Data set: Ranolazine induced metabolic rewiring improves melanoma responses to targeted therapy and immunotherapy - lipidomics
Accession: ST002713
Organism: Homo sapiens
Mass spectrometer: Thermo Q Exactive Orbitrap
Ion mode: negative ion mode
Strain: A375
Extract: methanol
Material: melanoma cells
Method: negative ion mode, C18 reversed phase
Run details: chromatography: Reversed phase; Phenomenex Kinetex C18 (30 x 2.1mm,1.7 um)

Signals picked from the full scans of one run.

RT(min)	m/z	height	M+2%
2.32	383.244	1.6e4	-
2.32	306.135	1.6e4	-
2.32	319.176	1.4e4	-
2.32	441.251	1.4e4	-
2.32	339.145	1.3e4	-
2.32	237.150	1.0e4	-
2.33	311.260	8.9e4	-
2.33	481.300	5.5e4	-
2.33	459.333	4.4e4	-
2.33	197.906	1.8e4	-
2.33	409.296	1.5e4	-
2.33	182.082	1.4e4	-
2.33	481.354	1.3e4	-
2.34	323.260	9.9e4	-
2.34	412.343	5.5e4	-
2.34	529.448	2.9e4	-
2.34	258.901	2.8e4	-
2.34	370.305	2.1e4	-
2.34	526.253	1.8e4	-
2.34	525.417	1.7e4	-
2.34	423.348	1.4e4	-
2.34	405.177	1.2e4	-
2.34	309.205	8.1e4	-
2.34	224.027	4.4e4	-
2.34	241.057	1.5e4	-
2.35	277.218	1.3e5	-
2.35	247.119	8.5e4	-
2.35	566.383	6.1e4	-
2.35	564.368	3.5e4	-
2.35	240.058	2.0e4	-
2.35	551.382	1.5e4	-
2.35	287.223	1.5e4	-
2.35	219.977	1.4e4	-
2.35	423.312	1.4e4	-
2.36	395.244	4.0e4	-
2.36	466.294	2.7e4	-
2.36	599.381	1.7e4	-
2.37	233.103	3.5e4	-
2.37	734.413	2.1e4	-
2.37	766.489	1.9e4	-
2.37	437.327	1.8e4	-
2.37	501.271	1.4e4	-
2.37	788.545	1.4e4	-
2.37	329.190	3.1e4	-
2.37	671.418	2.8e4	-
2.37	463.291	2.2e4	-
2.37	151.075	1.4e4	-
2.37	158.090	1.4e4	-
2.37	160.935	1.3e4	-
2.38	552.368	2.0e4	-
2.38	235.134	1.3e4	-
2.38	561.380	1.2e4	-
2.38	457.318	9.5e4	-
2.38	387.276	4.7e4	-
2.38	285.271	2.7e4	-
2.39	429.250	1.5e4	-
2.40	543.298	6.5e4	-
2.40	325.079	4.5e4	-
2.40	461.291	3.4e4	-
2.40	423.276	2.4e4	-
2.40	225.926	2.4e4	-
2.40	265.217	1.8e4	-
2.40	438.370	1.6e4	-
2.40	128.034	1.3e4	-
2.40	708.447	4.3e4	-
2.40	255.247	2.1e4	-
2.40	613.397	1.8e4	-
2.40	391.316	1.7e4	-
2.40	423.349	1.4e4	-
2.41	734.463	2.7e4	-
2.41	1186.184	2.2e4	-
2.41	405.214	1.5e4	-
2.41	517.266	1.5e4	-
2.41	475.292	1.1e4	-
2.42	413.291	4.9e4	-
2.42	1186.515	1.7e4	-
2.42	148.076	1.5e4	-
2.42	311.187	1.4e4	-
2.43	326.279	3.1e4	-
2.43	294.135	2.8e4	-
2.43	283.244	2.3e4	-
2.43	503.127	2.0e4	-
2.43	430.109	1.8e4	-
2.44	508.341	2.7e4	-
2.44	525.453	1.8e4	-
2.44	183.066	1.6e4	-
2.44	339.182	1.4e4	-
2.44	441.359	1.4e4	-
2.45	303.145	1.6e4	-
2.45	325.275	1.5e5	-
2.45	463.328	1.4e5	-
2.45	349.275	1.9e4	-
2.45	501.270	1.4e4	-
2.45	291.145	1.2e4	-
2.46	463.306	7.8e4	-
2.46	450.299	5.5e4	-
2.46	134.046	1.5e4	-
2.46	153.055	1.5e4	-
2.47	243.953	6.3e4	-
2.47	608.394	2.9e4	-
2.48	217.878	1.1e5	-
2.48	548.417	2.5e4	-
2.48	433.332	4.9e4	-
2.49	564.344	7.0e4	-
2.49	209.949	6.7e4	-
2.49	329.289	4.1e4	-
2.49	218.876	3.7e4	-
2.49	399.276	2.8e4	-
2.50	439.307	1.2e5	-
2.50	190.859	1.2e5	-
2.50	171.885	8.3e4	-
2.50	192.856	7.2e4	-
2.50	216.880	5.0e4	-
2.50	533.406	4.4e4	-
2.50	183.138	4.4e4	-
2.50	375.293	3.2e4	-
2.50	367.286	2.9e4	-
2.50	143.990	2.1e4	-
2.51	429.107	1.6e5	-
2.51	485.349	1.1e5	-
2.51	655.422	7.3e4	-
2.51	325.166	4.5e4	-
2.51	169.122	3.4e4	-
2.51	306.135	3.3e4	-
2.52	390.092	1.5e5	-
2.52	156.980	1.3e5	-
2.52	609.510	1.0e5	-
2.52	395.353	7.8e4	-
2.52	202.987	7.3e4	-
2.52	355.322	7.2e4	-
2.52	487.255	6.0e4	-
2.52	477.270	5.7e4	-
2.52	455.375	5.3e4	-
2.52	379.323	5.2e4	-
2.52	257.212	4.9e4	-
2.52	455.266	4.6e4	-
2.52	197.118	4.6e4	-
2.52	195.102	4.1e4	-
2.52	451.343	3.8e4	-
2.52	271.940	3.7e4	-
2.52	355.213	3.6e4	-
2.52	633.510	3.6e4	-
2.52	191.107	2.7e4	-
2.52	155.107	2.4e4	-
2.53	388.488	1.6e5	-
2.53	231.087	1.6e5	-
2.53	715.457	1.5e5	-
2.53	752.511	1.3e5	-
2.53	445.209	1.1e5	-
2.53	157.050	1.0e5	-
2.53	243.087	8.8e4	-
2.53	283.119	8.2e4	-
2.53	439.343	8.0e4	-
2.53	372.276	7.5e4	-
2.53	317.124	7.2e4	-
2.53	141.052	7.0e4	-
2.53	481.427	6.7e4	-
2.53	505.150	6.7e4	-
2.53	436.206	6.6e4	-
2.53	187.097	6.4e4	-
2.53	203.023	6.0e4	-
2.53	369.264	5.8e4	-
2.53	471.333	5.8e4	-
2.53	504.151	5.6e4	-
2.53	423.348	5.6e4	-
2.53	321.241	5.6e4	-
2.53	459.333	5.3e4	-
2.53	202.026	5.1e4	-
2.53	369.156	5.0e4	-
2.53	417.178	4.9e4	-
2.53	169.050	4.8e4	-
2.53	341.109	4.8e4	-
2.53	168.989	4.6e4	-
2.53	145.086	4.5e4	-
2.53	327.291	4.5e4	-
2.53	511.401	4.2e4	-
2.53	214.152	4.1e4	-
2.53	159.102	4.1e4	-
2.53	211.170	4.1e4	-
2.53	489.270	4.0e4	-
2.53	229.072	3.9e4	-
2.53	339.145	3.9e4	-
2.53	333.192	3.7e4	-
2.53	131.070	3.6e4	-
2.53	135.044	3.2e4	-
2.53	179.071	2.7e4	-
2.54	158.938	1.4e5	-
2.54	597.510	1.3e5	-
2.54	392.266	1.3e5	-
2.54	506.229	1.1e5	-
2.54	419.185	8.9e4	-
2.54	293.179	8.8e4	-
2.54	446.209	8.4e4	-
2.54	341.306	7.1e4	-
2.54	309.174	6.9e4	-
2.54	299.114	6.9e4	-
2.54	353.199	6.8e4	-
2.54	487.400	6.7e4	-
2.54	501.151	6.6e4	-
2.54	529.448	6.4e4	-
2.54	187.061	6.1e4	-
2.54	481.390	5.5e4	-
2.54	351.253	5.4e4	-
2.54	271.083	5.3e4	-
2.54	567.426	5.1e4	-
2.54	468.377	5.1e4	-
2.54	501.417	4.7e4	-
2.54	391.198	4.7e4	-
2.54	547.310	4.6e4	-
2.54	225.149	4.1e4	-
2.54	371.244	4.0e4	-
2.54	172.105	3.5e4	-
2.54	251.060	3.1e4	-
2.55	313.078	9.2e4	-
2.55	335.221	8.2e4	-
2.55	225.025	7.6e4	-
2.55	171.019	7.5e4	-
2.55	297.047	7.1e4	-
2.55	451.379	6.4e4	-
2.55	217.039	5.8e4	-
2.55	195.138	4.6e4	-
2.55	143.045	3.8e4	-
2.55	449.239	3.5e4	-
2.55	150.001	3.2e4	-
2.55	587.343	3.0e4	-
2.56	224.027	9.3e4	-
2.56	477.249	7.0e4	-
2.56	427.199	6.5e4	-
2.56	235.979	5.6e4	-
2.56	526.252	4.8e4	-
2.56	245.139	4.7e4	-
2.56	497.385	4.5e4	-
2.56	459.225	3.3e4	-
2.56	229.181	3.0e4	-
2.57	389.212	1.0e5	-
2.57	499.364	9.8e4	-
2.57	411.311	4.8e4	-
2.57	409.332	4.7e4	-
2.57	239.092	4.5e4	-
2.57	553.448	3.9e4	-
2.57	306.201	3.7e4	-
2.58	1268.595	1.6e5	-
2.58	456.194	1.3e5	-
2.58	540.169	7.7e4	-
2.58	303.109	4.4e4	-
2.58	427.307	4.3e4	-
2.58	186.157	4.1e4	-
2.58	465.395	3.5e4	-
2.59	156.980	1.6e5	-
2.59	454.195	1.5e5	-
2.59	357.155	6.2e4	-
2.59	333.229	4.7e4	-
2.59	405.223	4.2e4	-
2.59	437.364	4.1e4	-
2.59	551.432	3.3e4	-
2.60	903.464	9.1e4	-
2.60	511.437	6.4e4	-
2.60	345.192	4.8e4	-
2.60	325.079	4.5e4	-
2.60	338.277	3.9e4	-
2.60	425.186	3.9e4	-
2.60	253.181	3.7e4	-
2.60	282.245	3.7e4	-
2.60	512.235	3.2e4	-
2.60	383.208	3.1e4	-
2.60	432.192	1.1e5	-
2.60	553.484	7.3e4	-
2.60	389.242	6.7e4	-
2.60	255.659	5.2e4	-
2.60	389.084	4.8e4	-
2.60	173.081	4.5e4	-
2.60	513.198	4.5e4	-
2.60	303.145	4.5e4	-
2.60	483.369	4.1e4	-
2.60	233.155	4.0e4	-
2.60	301.202	3.8e4	-
2.60	433.191	3.7e4	-
2.60	516.230	3.1e4	-
2.61	313.192	1.3e5	-
2.61	353.210	1.2e5	-
2.61	479.374	7.7e4	-
2.61	523.473	7.6e4	-
2.61	361.248	5.5e4	-
2.61	453.358	5.4e4	-
2.61	357.229	5.3e4	-
2.61	417.178	5.2e4	-
2.61	254.805	4.8e4	-
2.61	469.389	4.5e4	-
2.61	287.187	4.3e4	-
2.61	539.432	4.2e4	-
2.61	413.182	4.0e4	-
2.61	339.217	3.9e4	-
2.61	552.266	3.7e4	-
2.61	377.230	3.7e4	-
2.61	500.236	3.7e4	-
2.61	325.202	3.5e4	-
2.61	351.291	3.2e4	-
2.62	419.240	1.0e5	-
2.62	401.290	5.5e4	-
2.62	293.249	5.3e4	-
2.62	281.070	5.0e4	-
2.62	315.189	4.3e4	-
2.62	373.150	3.6e4	-
2.62	389.378	1.4e5	-
2.62	353.306	1.1e5	-
2.62	389.073	9.2e4	-
2.62	509.421	8.9e4	-
2.62	720.897	7.4e4	-
2.62	391.263	6.9e4	-
2.62	389.199	5.8e4	-
2.62	669.459	5.8e4	-
2.63	407.265	1.6e5	-
2.63	467.286	1.5e5	-
2.63	297.153	7.2e4	-
2.63	399.202	5.6e4	-
2.63	660.551	4.8e4	-
2.63	389.354	4.5e4	-
2.63	343.249	3.3e4	-
2.63	291.145	3.1e4	-
2.63	325.166	3.1e4	-
2.63	216.013	2.9e4	-
2.64	158.126	6.0e4	-
2.64	383.244	5.4e4	-
2.64	143.045	4.7e4	-
2.64	197.154	4.3e4	-
2.64	197.081	4.3e4	-
2.64	455.338	3.7e4	-
2.64	413.327	3.6e4	-
2.64	136.076	3.5e4	-
2.65	366.227	5.2e4	-
2.65	275.114	4.0e4	-
2.65	145.050	3.6e4	-
2.65	515.286	3.1e4	-
2.66	399.097	1.0e5	-
2.66	403.271	4.4e4	-
2.66	443.265	4.1e4	-
2.66	567.500	3.9e4	-
2.66	359.134	3.3e4	-
2.67	491.359	1.4e5	-
2.67	1268.595	5.6e4	-
2.67	313.202	3.3e4	-
2.67	491.286	3.3e4	-
2.67	201.905	3.1e4	-
2.68	461.116	4.6e4	-
2.68	135.044	4.1e4	-
2.68	419.228	3.3e4	-
2.68	218.876	3.0e4	-
2.68	198.904	5.6e4	-
2.68	168.002	5.6e4	-
2.68	567.354	4.1e4	-
2.68	487.255	3.6e4	-
2.68	495.405	3.6e4	-
2.69	244.897	1.2e5	-
2.69	743.900	8.8e4	-
2.69	209.949	7.9e4	-
2.69	192.856	7.8e4	-
2.69	144.865	7.6e4	-
2.69	421.369	6.3e4	-
2.69	415.321	6.2e4	-
2.69	427.342	4.4e4	-
2.70	453.395	1.6e5	-
2.70	190.859	1.2e5	-
2.70	381.229	1.1e5	-
2.70	481.247	9.8e4	-
2.70	600.529	8.8e4	-
2.70	216.880	6.5e4	-
2.71	503.126	6.8e4	-
2.71	367.322	5.7e4	-
2.71	154.086	5.5e4	-
2.71	136.890	5.2e4	-
2.71	355.213	4.9e4	-
2.71	286.166	4.7e4	-
2.71	150.066	3.4e4	-
2.71	211.108	3.4e4	-
2.71	256.200	2.9e4	-
2.72	627.354	1.6e5	-
2.72	357.280	1.5e5	-
2.72	297.047	1.4e5	-
2.72	159.978	1.3e5	-
2.72	160.973	1.0e5	-
2.72	383.354	6.2e4	-
2.72	183.102	5.8e4	-
2.72	271.155	4.7e4	-
2.72	228.160	4.3e4	-
2.73	695.565	1.3e5	-
2.73	418.213	1.3e5	-
2.73	416.429	1.2e5	-
2.73	417.088	1.1e5	-
2.73	467.375	9.0e4	-
2.73	400.307	8.0e4	-
2.73	467.411	7.9e4	-
2.73	493.427	7.9e4	-
2.73	201.113	7.8e4	-
2.73	534.262	7.6e4	-
2.73	293.179	6.5e4	-
2.73	367.285	6.1e4	-
2.73	397.369	6.0e4	-
2.73	497.422	5.5e4	-
2.73	369.155	5.4e4	-
2.73	309.173	5.2e4	-
